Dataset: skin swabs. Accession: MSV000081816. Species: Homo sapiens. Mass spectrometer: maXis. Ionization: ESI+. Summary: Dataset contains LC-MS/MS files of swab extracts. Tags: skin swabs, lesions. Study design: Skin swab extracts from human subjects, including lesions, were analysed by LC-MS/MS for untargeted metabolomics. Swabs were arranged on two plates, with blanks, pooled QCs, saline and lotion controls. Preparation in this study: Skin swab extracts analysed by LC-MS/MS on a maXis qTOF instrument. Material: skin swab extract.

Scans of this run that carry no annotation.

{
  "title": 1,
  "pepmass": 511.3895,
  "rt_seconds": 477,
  "mz": [493.7435,485.2618,469.2780,455.2455,450.7321,328.0572,320.2632,319.2640,319.2276,262.2224,261.2214,261.1775,193.1500,193.1223,191.1357,163.1133,135.0815,133.0634],
  "ab": [17,16,21,35,13,16,20,57,13,27,100,13,13,17,13,13,14,16]
}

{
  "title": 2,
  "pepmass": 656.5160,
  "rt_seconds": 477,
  "mz": [656.5243,639.5037,609.3261,563.2484,455.2451,341.3346,341.2256,338.0186,309.8009,275.1662,259.2420,251.1848,239.2194,230.2177,190.1544,171.1779,133.0869,111.0784],
  "ab": [100,24,22,23,33,26,23,25,24,34,25,24,26,23,25,31,53,22]
}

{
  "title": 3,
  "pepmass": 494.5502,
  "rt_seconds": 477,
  "mz": [492.9750,478.8155,462.2741,461.3021,450.7972,434.2772,399.2888,381.2999,380.2622,353.2953,353.2406,349.2030,342.0039,300.0774,279.8132,275.8068,191.0853,189.1119],
  "ab": [77,50,60,52,42,57,65,59,45,81,45,100,46,44,83,42,47,37]
}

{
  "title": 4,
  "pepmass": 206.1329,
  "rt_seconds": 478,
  "mz": [191.0961,188.1319,181.9754,170.1186,164.0832,152.1105,122.1036,102.0519,89.0691],
  "ab": [50,100,73,72,23,58,50,38,64]
}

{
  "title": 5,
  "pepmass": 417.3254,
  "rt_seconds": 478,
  "mz": [415.3124,415.2652,400.3316,399.3299,374.8466,373.9760,353.3188,342.0149,248.2527,245.1550,244.1230,241.1877,233.1474,230.1248,205.1938,193.1345,184.1195,116.0457],
  "ab": [20,20,55,98,30,28,100,30,21,21,21,31,23,23,24,20,23,24]
}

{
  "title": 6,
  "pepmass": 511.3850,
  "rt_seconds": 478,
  "mz": [444.9720,389.2303,377.2722,319.2609,308.2129,301.2602,297.8756,262.2268,261.2234,235.1660,211.1476,193.1399,192.1445,163.1091,142.9350,127.1446,125.1286,85.1004],
  "ab": [18,13,12,58,10,18,14,29,100,12,12,16,10,11,12,30,11,14]
}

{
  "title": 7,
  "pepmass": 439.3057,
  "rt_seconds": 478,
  "mz": [424.3643,423.3561,377.7224,345.2917,319.8148,300.8157,257.2227,217.1989,203.1815,191.1803,189.1662,187.1497,185.1371,179.1510,177.1568,175.1538,172.1242,159.1194],
  "ab": [20,100,16,20,15,13,13,31,28,40,18,19,23,27,24,23,17,20]
}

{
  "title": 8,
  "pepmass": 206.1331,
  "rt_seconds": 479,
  "mz": [203.9930,188.1281,170.1184,164.0899,142.1208,124.0738,102.0466],
  "ab": [26,89,100,39,47,43,20]
}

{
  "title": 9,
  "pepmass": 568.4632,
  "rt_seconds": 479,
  "mz": [566.6210,565.6367,565.3494,554.4540,552.4578,551.4510,534.3439,525.1513,455.2578,379.2832,357.3290,357.2916,290.8904,239.1454,229.1450,183.1813,175.1291,162.9875],
  "ab": [100,36,28,30,73,98,30,29,24,24,28,33,24,29,27,35,48,26]
}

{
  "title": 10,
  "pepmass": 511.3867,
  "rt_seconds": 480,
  "mz": [508.5469,508.4060,493.3912,457.2100,455.2549,431.2193,398.9623,319.2588,261.2218,248.0271,230.1035,193.1311,185.1869,177.1283,175.1338,171.1752,164.9866,128.1577],
  "ab": [17,16,17,17,18,17,20,55,100,14,19,22,19,16,14,19,19,14]
}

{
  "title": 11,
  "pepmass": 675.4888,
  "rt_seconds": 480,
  "mz": [673.4845,672.4998,671.5703,619.9071,594.9044,499.3710,435.2511,413.3185,335.2056,329.1594,302.2044,298.1764,287.2585,282.1649,267.0705,178.1467,148.0650,117.0929],
  "ab": [68,100,29,28,33,30,26,28,31,28,31,39,33,28,37,43,30,34]
}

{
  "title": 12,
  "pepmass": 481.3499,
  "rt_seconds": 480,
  "mz": [479.2983,470.1633,464.3982,461.4023,437.8878,429.2732,428.3555,405.7627,397.1419,361.2444,329.2521,315.8189,315.1610,239.1603,229.2384,227.0242,207.1653],
  "ab": [65,20,89,46,39,80,65,15,51,23,52,100,59,69,88,71,86]
}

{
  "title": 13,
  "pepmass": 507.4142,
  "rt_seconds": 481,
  "mz": [505.2947,486.2095,469.2036,467.4226,467.3908,463.3898,401.3650,388.2414,314.3068,284.2977,283.1925,283.1729,185.1514,185.0247,177.1349,162.9873,133.0839,89.0587],
  "ab": [44,36,39,38,49,36,40,44,62,45,61,52,36,48,66,89,100,68]
}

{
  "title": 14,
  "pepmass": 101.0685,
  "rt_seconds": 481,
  "mz": [101.0708,98.0106],
  "ab": [100,12]
}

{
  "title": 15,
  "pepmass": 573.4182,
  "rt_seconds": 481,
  "mz": [571.2385,570.9030,570.5396,537.9156,531.1161,455.2370,450.2583,449.2312,367.2777,321.2278,230.2119,203.1244,194.1250,148.0461,144.0756,98.9993,91.0542,86.0587],
  "ab": [43,64,48,43,42,100,35,61,44,39,41,44,39,35,43,45,48,43]
}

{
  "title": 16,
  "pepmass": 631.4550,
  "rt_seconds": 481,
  "mz": [629.4312,629.3286,628.8364,611.3049,590.4296,569.8853,549.4713,541.8256,476.2556,456.2530,444.1599,357.3058,317.1753,229.2184,220.0061,213.2184,117.0932,88.0603],
  "ab": [80,62,59,66,78,70,60,49,54,71,52,63,57,61,48,82,65,100]
}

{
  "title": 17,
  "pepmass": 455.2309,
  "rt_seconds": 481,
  "mz": [453.3163,453.2770,435.3675,417.3338,413.2885,389.9742,369.1621,284.8176,268.2190,261.1001,257.2278,253.1532,243.1832,228.1207,193.1607,176.1456,123.1083,120.0878],
  "ab": [40,51,46,49,40,53,52,57,40,52,54,49,80,100,58,49,52,54]
}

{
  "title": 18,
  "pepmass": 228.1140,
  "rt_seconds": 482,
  "mz": [182.9693,182.8975],
  "ab": [100,69]
}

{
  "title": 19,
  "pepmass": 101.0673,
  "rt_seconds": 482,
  "mz": [101.2514,101.0705],
  "ab": [2,100]
}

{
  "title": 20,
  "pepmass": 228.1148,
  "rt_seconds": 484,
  "mz": [200.9694,186.9863,181.9780,147.9514,100.9652],
  "ab": [72,79,100,89,77]
}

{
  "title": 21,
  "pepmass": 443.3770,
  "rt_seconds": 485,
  "mz": [441.3545,425.3777,408.3725,407.3665,308.0667,299.2732,233.1934,221.1923,219.2116,205.1919,203.1797,191.1722,163.1488,149.1322,135.1120,127.1115,109.0995,95.0850],
  "ab": [57,72,48,80,42,100,22,29,22,29,63,33,22,66,34,35,52,32]
}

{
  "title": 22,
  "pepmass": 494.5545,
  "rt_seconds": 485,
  "mz": [492.5582,492.3838,479.3490,456.2122,432.8969,432.8182,429.2968,419.8025,414.8225,325.8431,321.0232,319.1708,299.3442,270.2811,209.2225,209.0844,115.1134,81.0293],
  "ab": [64,73,58,68,63,64,64,98,84,58,69,78,60,71,84,57,76,100]
}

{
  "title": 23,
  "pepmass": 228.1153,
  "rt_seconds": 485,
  "mz": [211.1183,186.9727,137.1346],
  "ab": [80,65,100]
}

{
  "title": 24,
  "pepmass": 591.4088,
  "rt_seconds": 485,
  "mz": [589.4326,589.3085,588.4435,530.8102,491.9423,465.3609,465.3306,465.2774,400.8646,385.3156,326.3038,313.1938,309.3059,294.2119,272.2740,252.1607,145.0890,113.0572],
  "ab": [33,15,100,19,14,14,25,20,17,24,18,16,18,17,19,18,14,17]
}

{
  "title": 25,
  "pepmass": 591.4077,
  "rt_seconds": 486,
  "mz": [589.4657,589.4155,588.4561,534.3358,527.3436,442.2553,424.7439,391.2666,387.2614,371.2115,355.1539,347.1948,341.9513,313.2103,230.0428,205.1423,176.1140,133.0855],
  "ab": [46,80,100,33,31,35,38,31,31,42,34,42,31,30,31,45,33,31]
}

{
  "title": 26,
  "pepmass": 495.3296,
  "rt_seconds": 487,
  "mz": [493.3620,493.3185,492.5467,444.3015,395.9745,347.2829,321.0135,283.9870,273.8047,270.3149,257.1491,249.2047,243.1743,226.1617,197.0730,171.0110,115.1109,89.0551],
  "ab": [61,97,60,82,74,71,63,78,60,60,95,77,62,65,68,77,100,81]
}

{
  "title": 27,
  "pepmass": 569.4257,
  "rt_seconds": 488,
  "mz": [569.4338,519.9097,388.2338,367.0290,319.2647,262.2223,261.2530,261.2210,216.8327,204.0851,193.1264,188.0932,177.1247,157.0358,135.0704,127.1469,117.0920,113.1295],
  "ab": [36,9,9,7,91,17,9,100,7,10,11,13,17,7,7,7,10,9]
}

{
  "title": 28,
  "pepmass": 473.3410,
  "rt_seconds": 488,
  "mz": [457.2935,453.2870,439.3614,433.8113,433.2936,423.3150,407.3087,291.2141,242.8452,235.9671,234.1781,233.1778,202.1653,175.1290,173.1524,119.0970,117.0899,115.1113],
  "ab": [12,11,12,16,11,14,10,10,11,14,13,33,17,31,33,14,100,39]
}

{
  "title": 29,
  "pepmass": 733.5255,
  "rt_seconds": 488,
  "mz": [731.4955,731.4231,730.9780,730.5880,730.4816,730.0033,699.4639,698.4747,511.3330,447.3463,431.2279,425.3116,382.9409,375.2374,285.1735,273.1719,173.1736,117.0923],
  "ab": [25,26,59,25,100,28,26,20,24,16,21,19,19,16,17,22,30,50]
}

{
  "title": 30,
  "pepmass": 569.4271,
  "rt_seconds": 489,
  "mz": [567.3945,566.6188,409.1205,377.2979,345.2624,320.2657,319.2670,301.2686,292.2241,262.2262,261.2201,193.1223,175.1313,164.1566,128.1519,117.0947,101.0599,99.1153],
  "ab": [9,8,8,10,7,19,46,8,8,27,100,10,10,6,6,6,7,7]
}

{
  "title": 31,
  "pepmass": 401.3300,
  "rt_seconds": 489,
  "mz": [399.3210,399.2530,385.3055,384.3472,384.3073,382.4252,365.3409,345.1935,257.2122,253.2006,253.0375,249.2295,247.2047,228.1178,207.2133,193.1250,152.1505,115.0743],
  "ab": [59,100,56,20,40,65,62,16,61,65,36,83,49,37,77,57,56,72]
}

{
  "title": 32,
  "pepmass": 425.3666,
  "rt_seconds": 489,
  "mz": [423.3627,423.3212,407.3687,310.3039,261.2225,205.1927,203.1409,193.1912,191.1817,189.1646,179.1746,165.1635,149.1281,142.9392,137.1318,133.1018,123.1189,81.0685],
  "ab": [54,56,56,34,31,38,40,35,45,45,35,31,46,31,100,31,31,30]
}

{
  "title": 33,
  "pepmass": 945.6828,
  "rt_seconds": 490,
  "mz": [945.6912,943.9842,943.6245,841.5521,748.5180,716.9313,433.2468,420.3206,405.3141,233.1771,232.1940,231.1917,217.1770,175.1242,174.1569,173.1497,115.1079,99.0822],
  "ab": [30,24,32,25,21,32,28,24,23,31,28,46,27,35,23,100,66,21]
}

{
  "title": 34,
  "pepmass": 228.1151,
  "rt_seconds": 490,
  "mz": [210.1102,161.9527,125.0938],
  "ab": [100,52,93]
}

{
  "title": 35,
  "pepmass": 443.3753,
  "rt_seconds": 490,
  "mz": [441.2919,425.3778,424.3681,423.3640,407.3669,367.3421,317.1790,215.1802,204.1842,203.1807,191.1796,188.1458,159.1142,145.1034,133.0854,109.0938,100.9977,95.0916],
  "ab": [22,100,22,25,23,27,20,21,33,20,51,22,19,18,18,41,23,19]
}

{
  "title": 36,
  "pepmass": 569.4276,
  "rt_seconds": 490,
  "mz": [515.4445,395.3143,377.3243,320.2810,319.2660,262.2234,261.2213,235.1597,233.1845,217.1590,193.1076,191.1467,175.1116,147.1009,127.1511,117.0906,115.0734,101.0926],
  "ab": [11,9,13,15,60,36,100,12,9,13,14,12,23,13,13,16,11,12]
}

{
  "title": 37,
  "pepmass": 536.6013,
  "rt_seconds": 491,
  "mz": [513.2983,509.4276,503.3191,497.9240,477.2923,457.3132,397.3257,386.6896,386.1063,318.7831,309.1840,285.2532,284.3271,282.2737,255.1631,254.2491,223.0660,89.0591],
  "ab": [34,36,30,30,70,42,57,30,34,30,33,30,50,100,46,31,61,50]
}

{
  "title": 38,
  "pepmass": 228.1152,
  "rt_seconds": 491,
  "mz": [211.1252,141.9340,137.9610],
  "ab": [100,86,65]
}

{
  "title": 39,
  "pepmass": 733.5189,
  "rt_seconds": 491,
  "mz": [731.5093,731.4785,730.5304,729.9841,717.9039,713.5951,699.4832,682.6530,678.6589,643.4261,462.2947,425.3137,407.3674,332.9947,184.0762,177.1093,174.0764,164.0833],
  "ab": [66,44,47,71,49,47,56,50,45,49,44,62,58,43,76,100,70,54]
}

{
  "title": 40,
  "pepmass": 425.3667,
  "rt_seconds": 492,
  "mz": [407.3644,369.3123,361.2000,271.2078,257.1876,231.1738,219.2130,219.1742,205.1954,203.1648,193.1932,163.1481,163.1112,149.1320,147.1151,121.0984,109.1000,107.0820],
  "ab": [27,23,26,35,28,33,100,30,29,29,36,48,38,33,27,35,41,30]
}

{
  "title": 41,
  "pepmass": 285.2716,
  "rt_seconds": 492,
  "mz": [265.2687,261.8950,245.8773,240.8695,228.1219,221.1902,215.8886,213.1940,201.1857,186.1484,177.1692,153.1488,131.1035,126.0993,110.0982,107.0940,105.0726,99.1113],
  "ab": [31,77,23,34,29,30,33,32,42,38,34,31,100,57,25,59,23,29]
}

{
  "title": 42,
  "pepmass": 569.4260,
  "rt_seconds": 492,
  "mz": [566.9081,383.2437,372.0518,361.3062,342.1874,319.2641,303.2894,287.1510,262.2194,261.2611,261.2207,261.1888,259.2136,163.1128,133.0668,117.0892,115.0763,101.0687],
  "ab": [15,13,14,17,14,50,17,13,15,19,100,18,14,14,12,21,12,17]
}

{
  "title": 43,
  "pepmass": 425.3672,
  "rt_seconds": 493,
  "mz": [407.3649,402.2369,342.1956,271.2025,255.2072,232.1801,231.1737,219.2052,219.1776,218.1954,213.1628,205.1987,205.1609,191.1795,187.1489,163.1458,109.1061,107.0835],
  "ab": [74,67,39,53,40,45,100,41,70,51,61,78,65,42,54,63,79,74]
}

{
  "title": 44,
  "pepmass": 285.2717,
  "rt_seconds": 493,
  "mz": [281.7892,269.2216,262.8875,245.8724,233.8980,230.8590,228.1183,218.9081,215.1976,149.1338,139.1215,115.9627,97.1016,85.0912,81.0712],
  "ab": [31,57,100,61,51,55,84,60,74,75,72,39,94,85,55]
}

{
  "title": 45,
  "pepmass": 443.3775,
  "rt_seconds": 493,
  "mz": [441.3577,426.3786,425.3809,341.0144,331.3006,299.2821,274.8858,233.1781,221.1912,214.8780,177.1642,175.1493,173.1279,163.1369,161.1336,127.1153,109.1005,107.0835],
  "ab": [31,44,100,28,30,48,26,38,25,31,27,30,26,35,36,28,76,24]
}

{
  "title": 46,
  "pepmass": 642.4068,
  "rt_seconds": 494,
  "mz": [640.4423,639.9930,639.9370,639.6525,632.4265,597.9221,572.7330,504.3338,499.2616,425.3082,423.2629,383.2839,283.1788,197.0737,180.1125,178.9967,163.0232,146.0819],
  "ab": [100,34,39,26,31,27,30,26,56,29,43,28,32,29,33,26,34,39]
}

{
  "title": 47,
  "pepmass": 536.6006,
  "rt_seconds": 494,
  "mz": [525.3170,477.2863,424.3140,412.2509,408.7921,397.3338,378.3596,356.0670,314.3484,287.2549,284.3276,282.2768,275.8596,267.2742,240.9208,228.1320,169.2013,85.0989],
  "ab": [36,35,36,38,47,57,39,32,30,32,61,100,37,33,33,53,32,37]
}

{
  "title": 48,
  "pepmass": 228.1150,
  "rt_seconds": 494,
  "mz": [226.2241,175.1505],
  "ab": [100,97]
}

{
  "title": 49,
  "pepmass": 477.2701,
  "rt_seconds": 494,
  "mz": [475.4021,475.0493,471.7777,437.8068,399.3372,399.0848,398.3321,397.3252,285.2805,246.1300,233.1839,173.1540,167.9957,111.0775],
  "ab": [11,4,3,6,10,3,41,100,6,6,9,10,5,9]
}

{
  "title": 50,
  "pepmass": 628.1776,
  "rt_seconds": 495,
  "mz": [446.1229,445.1223,373.1015,372.1004,371.0991,359.0309,356.0654,355.1121,355.0692,299.0619,297.0836,285.0043,282.0547,281.0516,266.9991,265.0179,224.0661,223.0642],
  "ab": [19,36,14,28,100,15,15,12,86,15,34,16,16,22,28,17,20,45]
}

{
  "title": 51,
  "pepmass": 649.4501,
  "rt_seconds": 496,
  "mz": [647.5031,647.4312,646.5008,587.7671,576.4052,573.2808,488.0139,479.8758,467.3264,401.9273,357.3096,350.9205,249.2527,243.1942,228.1292,192.9901,190.8815,149.0468],
  "ab": [100,72,71,36,36,38,45,43,43,49,41,54,58,58,72,37,53,52]
}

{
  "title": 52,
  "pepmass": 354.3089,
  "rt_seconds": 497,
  "mz": [352.3552,349.3095,343.7919,332.2986,331.3006,314.2921,313.2895,295.2805,292.2584,147.0820,115.0546,111.0639,108.0561,107.0492,101.0426,99.0626,97.0465,95.0846],
  "ab": [3,5,3,13,100,4,24,7,3,5,4,5,3,3,4,14,4,3]
}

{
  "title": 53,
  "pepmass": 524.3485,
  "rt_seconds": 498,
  "mz": [522.5943,513.8544,508.4344,478.4189,443.9037,410.8514,383.2323,375.2257,365.2050,364.2618,329.1861,280.9515,203.9082,175.1338,173.1513,115.1122,107.9652,87.0447],
  "ab": [100,13,12,19,13,14,12,16,14,12,15,19,18,15,36,16,23,14]
}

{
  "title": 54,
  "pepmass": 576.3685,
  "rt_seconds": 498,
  "mz": [574.5642,574.3817,573.8918,473.0667,417.2058,395.2206,372.7367,351.2971,331.1803,319.2271,312.0406,310.8249,247.1973,231.0833,173.1544,159.1193,147.0995,97.0645],
  "ab": [52,64,71,53,65,54,52,57,54,60,60,56,82,52,70,52,69,100]
}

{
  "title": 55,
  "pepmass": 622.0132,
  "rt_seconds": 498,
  "mz": [619.9021,619.4178,619.2083,583.7585,558.0015,554.8518,389.2061,349.9648,324.1957,317.2036,312.9896,311.9402,289.0732,241.2506,217.8511,205.1439,141.0757,89.0635],
  "ab": [67,100,52,46,86,42,44,56,54,51,44,41,46,49,49,41,67,51]
}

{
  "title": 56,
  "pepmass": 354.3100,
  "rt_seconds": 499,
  "mz": [349.3176,333.2934,332.3048,331.3591,331.3012,315.2905,313.2922,251.2801,172.1237,147.0850,131.0892,129.0741,125.1339,117.0751,115.0787,113.0748,101.0428,100.0710],
  "ab": [6,6,26,5,100,6,13,4,4,6,9,7,4,5,4,6,4,4]
}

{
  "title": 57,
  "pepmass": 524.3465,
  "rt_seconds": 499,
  "mz": [522.6026,521.8750,483.2906,462.3149,441.3593,389.7748,373.2036,347.2774,336.7775,331.1513,325.2712,274.1697,232.2105,207.1301,175.1329,117.0980,113.0695,101.0950],
  "ab": [100,46,29,33,41,27,27,54,27,26,31,31,27,26,36,38,45,30]
}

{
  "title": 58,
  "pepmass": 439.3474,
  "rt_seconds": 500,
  "mz": [439.3512,421.3495,419.3002,411.3537,403.3206,383.2986,231.1696,231.1495,209.1365,204.1819,201.1638,197.1286,163.1476,161.0988,159.1161,149.1193,109.1014,107.0830],
  "ab": [100,47,27,25,34,26,34,25,25,81,24,43,47,33,33,34,28,25]
}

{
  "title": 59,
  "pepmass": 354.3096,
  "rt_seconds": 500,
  "mz": [349.3178,333.3168,332.3056,331.2986,314.2998,313.2761,295.2794,264.2873,256.2632,193.1197,162.8801,147.0794,143.1261,127.0898,113.0782,101.0421,101.0239,99.0638],
  "ab": [20,36,36,100,24,43,28,13,31,37,21,18,26,22,29,26,27,38]
}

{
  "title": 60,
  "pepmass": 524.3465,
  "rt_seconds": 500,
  "mz": [522.5939,513.8641,503.3582,483.0013,444.3571,442.3521,441.3519,425.1627,368.2006,331.2067,324.9510,227.8602,211.1337,174.1640,173.1533,115.1110,98.9828,81.0315],
  "ab": [100,18,15,17,11,19,66,13,16,13,13,12,11,12,25,29,12,20]
}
